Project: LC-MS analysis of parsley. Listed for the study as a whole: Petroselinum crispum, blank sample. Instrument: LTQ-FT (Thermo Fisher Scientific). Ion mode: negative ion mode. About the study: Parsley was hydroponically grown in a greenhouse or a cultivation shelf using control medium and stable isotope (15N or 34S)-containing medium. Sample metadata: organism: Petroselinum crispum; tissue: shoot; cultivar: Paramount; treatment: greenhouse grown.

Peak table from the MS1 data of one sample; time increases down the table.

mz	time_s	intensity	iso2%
897.4336	2452	2.2e4	-
581.5559	2452	1.8e4	-
649.9719	2452	1.8e4	-
693.1670	2454	8.5e4	-
825.3757	2454	8.5e4	11
387.2027	2454	6.3e4	-
415.1612	2454	5.3e4	-
475.1283	2454	2.9e4	-
489.1042	2454	2.5e4	-
1169.3576	2454	2.3e4	-
749.3599	2456	7.7e4	-
801.3546	2456	6.7e4	9
877.3709	2456	6.3e4	-
737.1570	2456	2.9e4	-
649.9862	2456	1.8e4	-
723.3077	2459	5.5e4	-
823.3599	2459	3.8e4	-
629.2089	2459	3.3e4	-
487.0919	2459	2.3e4	-
581.5742	2459	2.2e4	-
487.1461	2461	4.7e4	-
875.3546	2461	4.7e4	-
713.3603	2461	2.4e4	-
707.3133	2461	2.4e4	-
526.1896	2461	1.9e4	-
679.3395	2463	8.0e4	-
827.2973	2463	6.7e4	-
567.2660	2463	2.5e4	-
767.2045	2463	1.8e4	-
649.9992	2463	1.8e4	-
413.1456	2466	9.1e4	-
445.2114	2466	6.6e4	-
605.1517	2466	4.0e4	-
759.3083	2466	3.2e4	-
711.3447	2466	2.3e4	-
431.1926	2466	1.8e4	-
525.2194	2468	3.7e4	-
561.1827	2468	3.4e4	-
587.1622	2468	2.3e4	-
923.3774	2468	1.8e4	-
471.2450	2470	6.9e4	-
365.1820	2470	4.1e4	-
581.5850	2470	2.2e4	-
629.2450	2473	8.1e4	-
565.2505	2473	4.3e4	-
503.1775	2475	4.0e4	-
973.4503	2475	2.2e4	-
723.1777	2477	3.3e4	-
519.1148	2477	2.6e4	-
971.4344	2477	2.3e4	-
581.5952	2477	2.0e4	-
543.1723	2477	1.8e4	-
650.0137	2477	1.8e4	-
875.3189	2479	6.6e4	13
631.2609	2479	6.5e4	-
385.1143	2479	3.5e4	12
485.2244	2479	2.2e4	-
785.3451	2479	1.9e4	-
921.3247	2479	1.8e4	-
613.2141	2481	3.5e4	-
497.2243	2481	3.2e4	-
412.0970	2481	3.0e4	-
539.2349	2481	2.6e4	-
733.2193	2481	2.6e4	-
277.1296	2481	1.8e4	-
823.1933	2483	7.4e4	10
715.2457	2483	5.5e4	-
757.2559	2483	4.4e4	-
873.3029	2485	5.0e4	-
679.2822	2485	2.6e4	-
623.1982	2485	2.4e4	-
959.3389	2485	2.3e4	-
799.3033	2485	1.8e4	-
750.1882	2487	2.1e4	-
519.2451	2487	1.7e4	-
643.2246	2489	7.2e4	-
481.1930	2489	2.0e4	-
583.2039	2489	2.0e4	-
607.2978	2489	1.8e4	-
841.2039	2491	5.3e4	-
325.0931	2491	4.1e4	-
627.2507	2491	2.2e4	-
785.2508	2491	1.8e4	-
657.2400	2491	1.8e4	-
561.2193	2493	5.4e4	-
737.2876	2493	3.1e4	22
829.2782	2493	2.2e4	-
791.2618	2493	1.9e4	-
737.1934	2493	1.8e4	-
581.1880	2493	1.7e4	-
338.0885	2495	8.6e4	-
487.1462	2495	4.3e4	-
683.3133	2495	3.2e4	-
417.1769	2495	2.8e4	-
963.4071	2495	2.8e4	18
387.1664	2495	2.3e4	-
833.3442	2498	8.3e4	8
741.2608	2498	7.3e4	-
629.2089	2498	3.9e4	-
754.2562	2498	3.4e4	-
373.1871	2498	3.3e4	-
807.3295	2498	3.2e4	-
877.3350	2498	3.2e4	-
847.3243	2498	2.9e4	-
1033.4337	2498	2.3e4	-
763.3396	2498	2.1e4	-
649.9972	2498	1.9e4	-
779.2764	2498	1.9e4	-
325.0932	2499	6.1e4	-
631.1884	2499	2.3e4	-
751.3391	2499	2.0e4	-
831.3290	2499	1.8e4	-
879.3865	2502	6.2e4	22
923.3765	2502	5.3e4	-
927.3146	2502	3.2e4	-
335.1713	2502	2.7e4	-
723.3078	2502	2.4e4	-
753.2612	2502	2.1e4	-
800.2963	2502	2.0e4	-
829.3525	2502	1.9e4	-
607.2614	2503	2.5e4	-
797.3815	2503	2.4e4	-
526.1790	2503	2.1e4	-
475.1726	2503	2.1e4	-
787.3024	2505	7.8e4	-
875.3946	2505	4.1e4	15
855.3510	2505	2.6e4	-
581.5656	2505	2.2e4	-
507.1992	2505	2.1e4	-
649.9842	2505	2.0e4	-
893.3660	2505	1.9e4	-
524.1989	2505	1.8e4	-
973.3549	2507	7.9e4	15
799.3033	2507	7.7e4	10
511.1463	2507	5.6e4	-
877.3712	2507	3.2e4	-
263.0928	2507	2.5e4	-
853.3714	2509	3.9e4	-
581.5854	2509	2.1e4	-
951.3350	2509	2.0e4	-
526.2007	2509	1.9e4	-
469.1355	2509	1.8e4	-
307.1401	2511	6.1e4	-
777.2821	2511	2.6e4	-
857.3091	2511	2.1e4	-
1035.4485	2513	2.8e4	-
879.3709	2513	2.3e4	-
509.1305	2513	2.0e4	-
923.4139	2513	2.0e4	-
491.0505	2513	1.8e4	-
697.1623	2513	1.8e4	-
337.0932	2515	8.2e4	-
579.1936	2515	5.4e4	-
653.3028	2515	4.1e4	-
723.3651	2515	3.1e4	-
639.2510	2515	3.0e4	-
463.1250	2515	2.6e4	-
811.2877	2515	1.8e4	-
473.1668	2517	6.2e4	-
377.1819	2517	4.5e4	-
515.1773	2517	2.2e4	-
361.1661	2517	2.0e4	-
569.2242	2519	8.0e4	-
504.1517	2519	3.4e4	-
499.2401	2519	2.9e4	-
819.3291	2519	2.6e4	-
453.2345	2519	1.8e4	-
737.3234	2521	9.4e4	-
761.3239	2521	3.4e4	-
691.3179	2521	2.3e4	-
649.9893	2521	2.0e4	-
645.2039	2521	2.0e4	-
709.1990	2521	1.7e4	-
393.1769	2524	8.2e4	-
679.1519	2524	7.7e4	-
465.2345	2524	5.3e4	-
837.3397	2524	3.0e4	-
681.1674	2524	3.0e4	-
1025.3129	2524	2.3e4	-
863.3191	2525	5.0e4	-
765.2824	2525	3.8e4	-
413.1093	2525	2.2e4	-
743.2039	2525	2.1e4	-
489.2377	2527	6.7e4	-
491.1774	2527	5.1e4	-
431.1926	2527	3.7e4	-
445.1718	2527	2.8e4	-
593.2817	2527	2.2e4	-
519.2450	2527	2.0e4	-
369.1194	2527	1.8e4	-
833.3080	2529	9.0e4	-
981.2523	2529	4.4e4	-
785.2503	2529	4.1e4	-
526.2049	2529	2.6e4	-
1127.3095	2529	2.6e4	-
581.5940	2529	2.5e4	-
715.2456	2529	2.3e4	-
650.0140	2529	2.2e4	-
889.2612	2529	2.1e4	-
385.1507	2529	1.9e4	-
